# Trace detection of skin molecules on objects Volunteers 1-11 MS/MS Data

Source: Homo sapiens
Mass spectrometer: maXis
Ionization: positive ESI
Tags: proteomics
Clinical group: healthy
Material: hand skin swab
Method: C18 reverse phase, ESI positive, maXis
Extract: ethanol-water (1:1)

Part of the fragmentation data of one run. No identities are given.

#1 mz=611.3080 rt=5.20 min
(211.089 44%), (252.142 46%), (265.036 42%), (278.179 40%), (325.233 41%), (333.804 48%), (388.114 45%), (393.201 45%), (409.710 52%), (410.173 46%), (424.236 41%), (431.225 49%), (438.230 44%), (499.242 40%), (505.219 40%), (593.093 41%), (605.503 60%), (611.312 100%)

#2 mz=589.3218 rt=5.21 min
(149.088 36%), (173.075 34%), (201.760 29%), (207.141 30%), (213.107 35%), (219.140 37%), (227.129 100%), (269.262 35%), (309.121 33%), (313.180 30%), (323.671 38%), (375.153 30%), (401.213 50%), (415.231 70%), (416.233 30%), (473.298 31%), (553.302 88%), (571.307 43%)

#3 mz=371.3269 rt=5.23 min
(115.087 1%), (132.114 1%), (151.906 2%), (163.120 1%), (238.870 1%), (239.126 1%), (243.932 2%), (254.245 8%), (255.248 2%), (268.264 100%), (269.265 17%), (270.268 2%), (319.239 1%), (343.197 1%), (358.025 1%), (362.187 2%), (369.224 1%), (371.327 15%)

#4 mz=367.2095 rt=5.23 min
(116.066 13%), (123.117 15%), (129.055 14%), (193.097 20%), (211.141 16%), (239.178 16%), (247.170 16%), (268.262 32%), (282.281 15%), (284.188 16%), (299.077 14%), (324.226 14%), (347.158 16%), (357.217 14%), (365.131 14%), (365.162 14%), (365.236 18%), (367.212 100%)

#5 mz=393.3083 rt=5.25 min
(97.102 5%), (114.103 4%), (126.053 17%), (223.148 4%), (250.206 5%), (268.267 11%), (276.242 4%), (279.118 4%), (290.243 6%), (291.258 8%), (325.886 4%), (335.301 24%), (341.148 5%), (349.303 4%), (369.167 4%), (383.196 4%), (390.801 4%), (393.307 100%)

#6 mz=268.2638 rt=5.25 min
(78.902 3%), (95.086 8%), (96.093 10%), (107.091 6%), (138.061 8%), (152.999 8%), (175.145 6%), (184.077 4%), (207.143 4%), (211.210 7%), (233.294 6%), (247.220 5%), (250.250 4%), (254.119 6%), (264.150 6%), (268.265 100%)

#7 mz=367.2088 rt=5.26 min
(140.066 8%), (153.132 8%), (165.089 9%), (182.093 9%), (211.124 9%), (226.108 8%), (240.083 10%), (241.151 8%), (268.263 100%), (288.267 9%), (300.152 8%), (323.074 9%), (347.173 12%), (349.233 8%), (364.729 11%), (365.232 19%), (365.367 9%), (367.207 28%)

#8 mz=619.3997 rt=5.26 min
(267.008 24%), (268.267 27%), (315.105 25%), (319.114 24%), (371.215 26%), (393.309 37%), (444.832 24%), (447.234 25%), (449.230 26%), (452.736 26%), (479.184 29%), (501.257 24%), (543.242 29%), (567.372 25%), (585.282 38%), (586.066 26%), (617.459 27%), (619.401 100%)

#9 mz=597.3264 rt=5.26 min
(125.095 21%), (159.083 25%), (209.086 29%), (210.122 22%), (243.097 18%), (299.157 18%), (301.697 19%), (317.202 20%), (324.212 19%), (340.057 19%), (393.295 20%), (413.207 21%), (431.291 23%), (437.189 34%), (438.208 19%), (595.341 34%), (595.435 25%), (597.323 100%)

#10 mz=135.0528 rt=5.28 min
(135.053 100%)

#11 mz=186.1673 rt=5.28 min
(114.088 37%), (129.120 55%), (143.996 30%), (145.017 46%), (162.009 33%), (170.183 43%), (181.957 36%), (186.168 100%)

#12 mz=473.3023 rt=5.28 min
(117.093 14%), (125.095 17%), (160.988 14%), (183.120 14%), (203.082 16%), (206.047 49%), (257.163 15%), (266.073 14%), (268.262 50%), (269.270 31%), (335.304 28%), (336.312 17%), (357.104 14%), (370.196 15%), (372.123 15%), (451.277 14%), (462.209 14%), (473.300 100%)

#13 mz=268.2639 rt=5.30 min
(95.078 7%), (97.100 6%), (98.973 7%), (109.105 6%), (128.948 7%), (133.066 7%), (135.082 7%), (169.051 6%), (178.050 6%), (190.080 6%), (209.048 6%), (229.210 6%), (245.093 8%), (245.179 7%), (251.044 7%), (254.091 15%), (264.166 6%), (268.264 100%)

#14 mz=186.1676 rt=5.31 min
(136.956 15%), (144.919 23%), (156.134 16%), (163.109 20%), (167.104 13%), (167.214 5%), (183.036 25%), (183.093 21%), (186.166 100%)

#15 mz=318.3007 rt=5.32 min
(109.103 10%), (116.111 14%), (126.975 10%), (175.114 10%), (209.044 11%), (214.256 10%), (227.053 9%), (265.263 10%), (276.936 9%), (278.189 10%), (288.179 13%), (299.253 11%), (300.287 22%), (302.288 9%), (316.291 13%), (316.324 22%), (316.381 9%), (318.300 100%)

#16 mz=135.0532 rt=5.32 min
(102.299 19%), (118.593 12%), (123.848 16%), (135.054 100%)

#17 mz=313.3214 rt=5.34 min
(95.086 7%), (174.843 7%), (193.191 8%), (211.205 8%), (212.134 8%), (215.142 7%), (235.165 8%), (239.892 7%), (251.104 7%), (251.157 8%), (268.263 100%), (269.267 26%), (272.289 9%), (275.201 8%), (283.187 7%), (289.132 10%), (297.240 8%), (313.324 61%)

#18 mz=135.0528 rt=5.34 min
(115.959 20%), (117.959 19%), (119.059 13%), (135.053 100%)

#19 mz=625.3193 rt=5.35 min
(119.090 13%), (132.052 16%), (150.049 14%), (228.146 17%), (235.852 14%), (268.131 19%), (293.208 13%), (295.121 14%), (383.146 13%), (409.283 14%), (424.048 13%), (437.216 23%), (438.219 35%), (496.283 14%), (561.381 13%), (622.307 25%), (623.339 30%), (625.319 100%)

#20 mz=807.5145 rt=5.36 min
(206.228 12%), (290.244 27%), (312.962 11%), (335.297 21%), (381.097 13%), (389.263 11%), (393.309 100%), (394.306 51%), (394.365 11%), (419.665 12%), (437.193 25%), (438.188 11%), (439.212 12%), (499.389 12%), (514.209 12%), (652.839 11%), (687.033 19%), (688.133 11%)

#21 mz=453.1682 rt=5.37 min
(98.104 27%), (111.113 27%), (170.811 26%), (185.139 29%), (185.187 33%), (199.026 31%), (245.977 22%), (267.167 31%), (268.259 21%), (279.182 26%), (303.198 23%), (333.165 22%), (351.139 27%), (365.162 30%), (399.099 21%), (434.207 22%), (451.328 27%), (453.167 100%)

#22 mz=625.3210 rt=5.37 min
(136.860 12%), (143.112 11%), (193.081 15%), (212.096 13%), (227.128 18%), (239.126 11%), (267.161 11%), (296.990 14%), (319.214 16%), (321.196 11%), (322.156 13%), (325.165 12%), (337.184 11%), (437.210 25%), (469.364 12%), (545.645 12%), (570.826 16%), (625.320 100%)

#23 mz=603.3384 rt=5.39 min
(97.104 35%), (125.096 55%), (143.110 31%), (245.133 37%), (351.190 33%), (357.209 30%), (359.694 42%), (365.129 31%), (380.207 36%), (397.216 66%), (397.368 32%), (398.213 32%), (415.231 100%), (416.234 52%), (493.124 36%), (567.317 34%), (585.323 36%), (601.369 41%)

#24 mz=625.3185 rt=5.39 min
(128.076 15%), (133.108 18%), (161.096 17%), (173.077 19%), (197.120 18%), (211.089 15%), (246.111 16%), (265.240 18%), (286.116 15%), (311.133 21%), (339.151 32%), (359.189 18%), (556.857 16%), (581.146 16%), (601.189 15%), (608.315 19%), (622.882 18%), (625.317 100%)

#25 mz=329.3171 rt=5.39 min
(148.985 100%), (234.081 13%), (241.212 14%), (255.888 22%), (267.171 21%), (268.261 85%), (268.296 18%), (269.266 51%), (269.294 15%), (270.268 14%), (270.301 15%), (278.716 17%), (282.291 15%), (285.128 16%), (294.210 15%), (311.212 17%), (327.345 13%), (329.312 48%)

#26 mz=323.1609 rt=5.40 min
(136.918 35%), (147.082 34%), (171.118 34%), (176.076 37%), (179.121 41%), (185.057 34%), (185.103 41%), (193.089 38%), (199.096 59%), (264.175 47%), (273.271 36%), (278.179 36%), (293.153 46%), (309.055 35%), (309.737 46%), (321.148 55%), (321.371 37%), (323.160 100%)

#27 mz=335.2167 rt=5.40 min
(114.061 40%), (115.933 15%), (177.125 22%), (231.919 44%), (233.002 34%), (236.087 30%), (240.925 25%), (289.128 29%), (333.200 24%), (333.313 30%), (335.220 100%)

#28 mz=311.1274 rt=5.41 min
(101.057 5%), (109.103 4%), (123.084 4%), (142.939 16%), (160.950 3%), (179.174 4%), (183.174 4%), (193.122 4%), (201.091 3%), (241.107 3%), (268.262 20%), (277.095 3%), (277.257 3%), (293.201 4%), (308.331 4%), (309.135 5%), (309.205 4%), (311.126 100%)

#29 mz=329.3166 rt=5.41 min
(111.022 29%), (148.987 73%), (171.055 23%), (171.105 23%), (201.184 54%), (217.128 26%), (220.201 23%), (222.269 31%), (237.219 28%), (261.110 24%), (268.263 100%), (269.270 30%), (289.152 22%), (311.118 32%), (311.149 32%), (313.198 26%), (327.345 32%), (329.313 47%)

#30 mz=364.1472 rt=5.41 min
(237.069 62%), (239.130 100%), (253.144 80%), (261.174 82%), (308.293 76%), (312.153 89%), (321.139 65%), (321.200 84%), (323.124 71%), (323.149 62%), (323.177 80%), (331.232 96%), (335.190 82%), (335.281 65%), (345.237 84%), (359.138 100%), (360.158 75%), (364.151 64%)

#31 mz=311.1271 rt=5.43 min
(95.084 6%), (110.947 8%), (142.939 27%), (143.944 7%), (155.110 6%), (155.147 8%), (197.232 7%), (205.198 7%), (218.110 7%), (231.226 6%), (268.262 20%), (277.211 7%), (296.085 6%), (298.149 8%), (302.188 6%), (309.160 7%), (309.212 6%), (311.126 100%)

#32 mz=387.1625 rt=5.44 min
(109.103 22%), (123.077 18%), (136.919 27%), (137.058 20%), (138.131 17%), (154.932 28%), (157.120 18%), (190.951 29%), (225.149 19%), (274.173 22%), (305.111 42%), (341.130 100%), (343.126 32%), (343.177 19%), (359.141 22%), (360.146 25%), (366.177 21%), (366.261 22%)

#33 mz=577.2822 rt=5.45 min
(116.072 18%), (142.941 26%), (177.122 19%), (183.077 20%), (216.141 19%), (305.147 18%), (307.168 18%), (311.126 100%), (312.136 39%), (313.130 33%), (315.059 21%), (351.160 23%), (403.261 21%), (432.199 19%), (457.104 25%), (472.355 20%), (575.320 34%), (575.511 19%)

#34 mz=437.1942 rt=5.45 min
(89.064 7%), (200.865 7%), (211.150 8%), (229.144 8%), (236.867 8%), (263.248 8%), (315.112 8%), (320.294 100%), (321.293 14%), (325.136 9%), (373.144 8%), (388.168 8%), (395.174 7%), (409.186 8%), (412.766 8%), (413.882 9%), (421.116 8%), (437.191 29%)

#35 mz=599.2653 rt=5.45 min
(142.938 29%), (153.090 25%), (210.261 23%), (228.136 22%), (279.138 29%), (311.125 100%), (312.150 23%), (312.200 22%), (337.275 25%), (415.227 22%), (463.265 22%), (557.152 29%), (564.315 22%), (583.307 22%), (585.315 23%), (596.378 39%), (597.321 37%), (599.269 34%)

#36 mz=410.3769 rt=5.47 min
(139.112 25%), (149.125 30%), (165.163 27%), (179.153 30%), (186.114 25%), (192.126 30%), (193.100 27%), (236.200 31%), (266.102 29%), (311.904 27%), (320.305 29%), (338.347 48%), (367.360 30%), (376.316 37%), (381.205 34%), (391.262 24%), (408.209 30%), (410.374 100%)

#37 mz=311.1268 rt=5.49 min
(125.095 11%), (135.111 10%), (142.938 34%), (143.949 12%), (155.179 11%), (199.054 12%), (210.068 10%), (212.099 10%), (249.222 10%), (268.261 16%), (275.211 12%), (293.177 10%), (294.295 11%), (308.765 12%), (309.133 22%), (309.170 11%), (309.209 13%), (311.128 100%)

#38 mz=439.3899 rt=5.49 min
(120.102 6%), (227.113 5%), (232.920 5%), (311.132 6%), (315.130 5%), (320.294 100%), (320.355 9%), (321.299 29%), (341.137 6%), (351.146 6%), (361.167 5%), (376.186 5%), (393.193 6%), (409.164 5%), (414.160 8%), (419.208 6%), (437.196 18%), (439.388 62%)

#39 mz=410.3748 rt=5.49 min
(142.939 18%), (146.080 17%), (150.139 16%), (173.096 17%), (179.145 18%), (183.182 18%), (249.213 17%), (261.219 18%), (264.230 17%), (322.316 16%), (349.329 41%), (350.345 38%), (358.311 25%), (359.326 16%), (376.324 22%), (393.362 17%), (394.305 18%), (410.374 100%)

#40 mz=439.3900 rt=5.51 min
(89.037 6%), (128.143 6%), (201.113 7%), (252.172 5%), (263.261 7%), (279.251 6%), (303.122 9%), (315.128 7%), (320.295 100%), (321.297 27%), (343.162 6%), (371.134 5%), (376.324 5%), (379.127 6%), (385.688 6%), (405.152 6%), (437.193 8%), (439.388 46%)

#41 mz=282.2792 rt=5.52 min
(127.072 24%), (135.116 18%), (149.110 26%), (179.001 17%), (200.953 25%), (207.169 27%), (222.195 17%), (223.986 26%), (225.238 31%), (231.075 24%), (252.287 26%), (263.129 19%), (263.158 19%), (263.229 18%), (265.110 26%), (268.883 25%), (280.269 20%), (282.281 100%)

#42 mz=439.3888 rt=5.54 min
(97.102 7%), (160.993 7%), (161.137 9%), (181.083 9%), (279.085 8%), (289.186 7%), (308.185 9%), (315.127 13%), (320.295 100%), (321.301 23%), (333.137 18%), (351.152 18%), (392.192 8%), (399.090 10%), (411.720 7%), (426.081 8%), (437.191 12%), (439.391 59%)

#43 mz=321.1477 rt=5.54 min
(108.089 14%), (118.015 10%), (125.135 14%), (148.077 7%), (221.114 11%), (235.110 2%), (263.116 4%), (301.220 10%), (310.830 12%), (318.720 4%), (321.146 100%)

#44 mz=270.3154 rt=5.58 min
(103.089 7%), (123.081 7%), (158.190 9%), (170.081 6%), (208.181 3%), (217.189 6%), (235.217 5%), (247.220 6%), (252.151 11%), (255.284 3%), (263.177 9%), (264.198 7%), (270.315 100%)

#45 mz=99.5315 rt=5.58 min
(97.031 100%)

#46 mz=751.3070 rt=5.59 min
(189.081 20%), (243.137 20%), (267.047 20%), (337.108 58%), (349.262 18%), (360.906 18%), (361.227 21%), (388.177 36%), (437.194 100%), (438.199 31%), (460.718 18%), (500.256 20%), (534.307 20%), (569.382 24%), (603.312 22%), (684.621 18%), (686.344 18%), (749.392 20%)

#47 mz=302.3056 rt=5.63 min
(85.103 11%), (105.067 16%), (226.089 12%), (240.268 13%), (241.271 12%), (249.257 12%), (254.283 12%), (266.284 20%), (267.235 15%), (282.270 11%), (283.320 13%), (284.296 100%), (285.218 12%), (285.302 16%), (289.311 16%), (290.157 16%), (300.323 13%), (302.306 63%)

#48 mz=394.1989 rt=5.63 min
(79.947 25%), (110.071 20%), (181.048 19%), (184.068 17%), (189.007 21%), (299.142 16%), (300.168 21%), (315.130 25%), (327.129 19%), (333.140 77%), (345.189 23%), (351.151 63%), (352.157 21%), (355.227 17%), (373.221 18%), (381.201 19%), (392.215 18%), (394.203 100%)

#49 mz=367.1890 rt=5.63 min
(139.115 30%), (154.096 36%), (161.132 21%), (184.074 23%), (234.927 37%), (242.155 21%), (270.873 28%), (308.195 25%), (320.287 28%), (327.205 23%), (329.197 24%), (332.177 22%), (338.174 33%), (342.681 26%), (350.230 25%), (365.134 44%), (365.268 28%), (367.188 100%)

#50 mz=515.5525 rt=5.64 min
(95.084 27%), (97.100 29%), (184.078 50%), (197.156 22%), (213.163 32%), (244.224 22%), (258.277 100%), (259.284 42%), (260.283 26%), (261.132 22%), (314.152 25%), (399.158 31%), (435.738 23%), (437.321 24%), (445.272 24%), (489.271 34%), (512.271 24%), (515.552 37%)

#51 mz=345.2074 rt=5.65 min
(97.063 48%), (139.873 34%), (201.161 37%), (219.007 31%), (221.126 45%), (240.229 40%), (255.237 57%), (282.280 78%), (283.273 39%), (285.296 32%), (296.137 32%), (302.205 38%), (310.844 40%), (326.298 40%), (327.199 64%), (343.264 35%), (343.331 56%), (345.209 100%)

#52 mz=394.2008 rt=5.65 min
(95.065 13%), (179.108 10%), (202.020 9%), (241.147 9%), (248.128 13%), (284.010 15%), (312.258 13%), (315.130 28%), (330.830 12%), (333.136 14%), (350.169 13%), (351.089 9%), (351.150 26%), (352.160 11%), (369.159 17%), (377.861 10%), (392.238 10%), (394.197 100%)

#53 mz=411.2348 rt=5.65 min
(156.089 34%), (201.142 29%), (233.159 27%), (249.062 21%), (268.251 21%), (296.294 26%), (317.198 26%), (321.310 22%), (332.098 22%), (333.128 25%), (368.132 23%), (369.652 22%), (370.161 25%), (371.126 23%), (372.235 36%), (376.323 38%), (409.252 22%), (411.230 100%)

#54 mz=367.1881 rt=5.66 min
(94.045 23%), (105.071 25%), (133.091 21%), (140.038 24%), (146.058 23%), (171.164 21%), (197.190 20%), (285.212 21%), (324.150 24%), (327.196 23%), (340.189 32%), (344.727 25%), (346.235 20%), (350.236 28%), (359.211 25%), (365.226 45%), (365.339 22%), (367.190 100%)

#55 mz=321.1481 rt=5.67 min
(109.065 8%), (120.957 11%), (125.937 8%), (135.111 7%), (159.111 6%), (165.063 9%), (192.959 7%), (226.957 5%), (256.158 6%), (280.232 8%), (281.162 5%), (298.025 6%), (298.087 7%), (301.220 6%), (313.747 10%), (318.010 4%), (319.229 7%), (321.145 100%)

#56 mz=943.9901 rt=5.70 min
(185.122 27%), (321.156 22%), (349.779 22%), (368.187 24%), (389.297 26%), (394.198 31%), (395.198 23%), (397.332 25%), (437.208 25%), (479.283 24%), (526.147 22%), (662.339 24%), (669.298 26%), (670.322 28%), (918.164 33%), (940.610 22%), (941.617 23%), (944.000 100%)

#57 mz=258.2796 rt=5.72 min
(91.055 8%), (92.035 7%), (109.105 6%), (112.060 7%), (113.035 8%), (132.991 7%), (146.068 8%), (147.060 7%), (230.812 8%), (240.273 13%), (240.996 9%), (241.286 5%), (247.811 4%), (249.122 8%), (253.077 5%), (256.130 7%), (256.299 14%), (258.279 100%)

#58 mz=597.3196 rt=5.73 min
(141.097 36%), (207.120 43%), (220.095 48%), (221.129 42%), (227.128 39%), (282.137 36%), (317.188 36%), (321.146 100%), (323.156 33%), (334.207 35%), (359.211 41%), (366.283 34%), (501.292 39%), (530.357 36%), (584.367 36%), (595.290 77%), (595.333 39%), (597.318 45%)

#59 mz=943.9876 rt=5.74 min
(114.891 19%), (179.116 13%), (245.145 14%), (321.147 45%), (347.833 17%), (406.182 14%), (623.289 14%), (625.531 18%), (635.369 17%), (638.832 15%), (669.333 14%), (687.356 18%), (813.152 15%), (827.724 16%), (882.008 17%), (891.282 19%), (930.204 17%), (943.986 100%)

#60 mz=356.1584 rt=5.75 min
(149.130 45%), (246.832 44%), (251.094 54%), (275.271 45%), (282.207 43%), (282.277 53%), (297.213 57%), (309.901 39%), (313.182 48%), (317.138 41%), (318.124 52%), (328.134 53%), (331.207 40%), (337.159 45%), (338.347 100%), (351.149 63%), (354.304 50%), (356.153 50%)

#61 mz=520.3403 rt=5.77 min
(84.001 41%), (104.105 53%), (141.054 46%), (166.072 40%), (184.098 50%), (195.106 50%), (338.268 42%), (340.226 45%), (347.210 48%), (367.149 61%), (407.205 49%), (418.272 49%), (434.249 41%), (487.237 48%), (493.248 44%), (507.493 51%), (513.280 49%), (520.337 100%)

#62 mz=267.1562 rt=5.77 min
(83.083 37%), (98.981 28%), (109.103 37%), (180.957 35%), (210.186 26%), (229.168 31%), (236.084 43%), (267.157 100%)

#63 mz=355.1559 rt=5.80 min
(101.057 33%), (105.065 36%), (111.079 33%), (130.855 31%), (142.939 39%), (169.023 37%), (220.937 33%), (239.212 33%), (245.229 37%), (295.176 47%), (296.294 44%), (313.181 53%), (331.193 51%), (338.334 42%), (351.144 54%), (353.154 50%), (353.385 32%), (355.155 100%)

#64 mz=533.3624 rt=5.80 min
(124.079 23%), (133.098 21%), (147.120 19%), (172.084 21%), (217.201 26%), (289.166 21%), (316.275 20%), (367.206 23%), (421.341 21%), (425.212 20%), (481.245 23%), (493.279 20%), (494.786 20%), (518.348 19%), (531.202 22%), (531.300 39%), (531.387 22%), (533.362 100%)

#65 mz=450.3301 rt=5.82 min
(97.104 20%), (171.066 26%), (178.026 20%), (196.952 19%), (209.129 21%), (246.158 19%), (267.060 24%), (293.129 25%), (338.262 100%), (352.163 23%), (372.273 20%), (393.149 20%), (406.179 24%), (416.691 20%), (420.133 28%), (425.203 21%), (431.356 24%), (441.206 25%)

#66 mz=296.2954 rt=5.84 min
(81.073 18%), (149.888 20%), (178.812 3%), (184.206 17%), (185.041 15%), (213.149 21%), (239.258 21%), (254.303 13%), (257.245 16%), (265.305 19%), (267.864 17%), (271.240 20%), (279.235 14%), (280.206 16%), (294.121 9%), (294.211 25%), (296.295 100%)

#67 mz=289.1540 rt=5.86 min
(95.086 15%), (112.969 15%), (118.881 12%), (122.967 14%), (146.073 15%), (161.061 11%), (175.116 17%), (175.151 13%), (177.032 34%), (183.098 12%), (211.147 17%), (211.202 12%), (215.035 14%), (233.091 25%), (239.166 22%), (242.158 12%), (265.042 14%), (289.156 100%)

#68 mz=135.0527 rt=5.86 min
(93.032 23%), (123.543 30%), (135.054 100%)

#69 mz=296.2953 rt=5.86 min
(98.053 16%), (141.132 17%), (158.963 12%), (181.959 11%), (191.154 15%), (203.944 25%), (219.164 20%), (226.838 13%), (243.951 12%), (265.140 18%), (274.944 16%), (279.205 16%), (280.226 14%), (281.179 14%), (289.907 13%), (296.294 100%)

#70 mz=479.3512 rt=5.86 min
(180.137 7%), (192.943 7%), (240.993 7%), (243.988 7%), (247.011 8%), (250.175 7%), (275.155 8%), (294.237 7%), (296.295 100%), (297.302 12%), (298.057 9%), (371.177 8%), (393.315 8%), (432.173 8%), (451.256 8%), (459.298 8%), (477.289 12%), (479.350 51%)

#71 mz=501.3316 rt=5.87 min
(206.046 54%), (243.097 19%), (266.141 19%), (284.145 22%), (287.164 22%), (296.294 41%), (297.300 18%), (309.282 19%), (336.287 19%), (339.269 18%), (363.320 29%), (368.167 18%), (410.181 18%), (437.192 28%), (480.251 23%), (498.252 18%), (499.307 29%), (501.333 100%)

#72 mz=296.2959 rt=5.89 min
(82.025 30%), (119.959 28%), (121.108 22%), (157.085 33%), (158.965 43%), (178.985 16%), (180.171 26%), (206.926 23%), (215.093 20%), (221.221 25%), (249.885 19%), (249.942 25%), (263.132 37%), (279.248 17%), (282.164 35%), (294.215 29%), (294.698 35%), (296.293 100%)

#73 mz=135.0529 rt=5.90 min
(105.933 5%), (121.053 13%), (122.126 3%), (135.052 100%)

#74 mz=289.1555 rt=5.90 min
(139.134 35%), (154.845 4%), (155.923 22%), (173.096 13%), (184.077 26%), (186.956 33%), (201.088 24%), (215.271 48%), (219.172 28%), (226.901 26%), (233.093 24%), (242.053 29%), (249.185 31%), (250.021 31%), (287.198 35%), (289.156 100%)
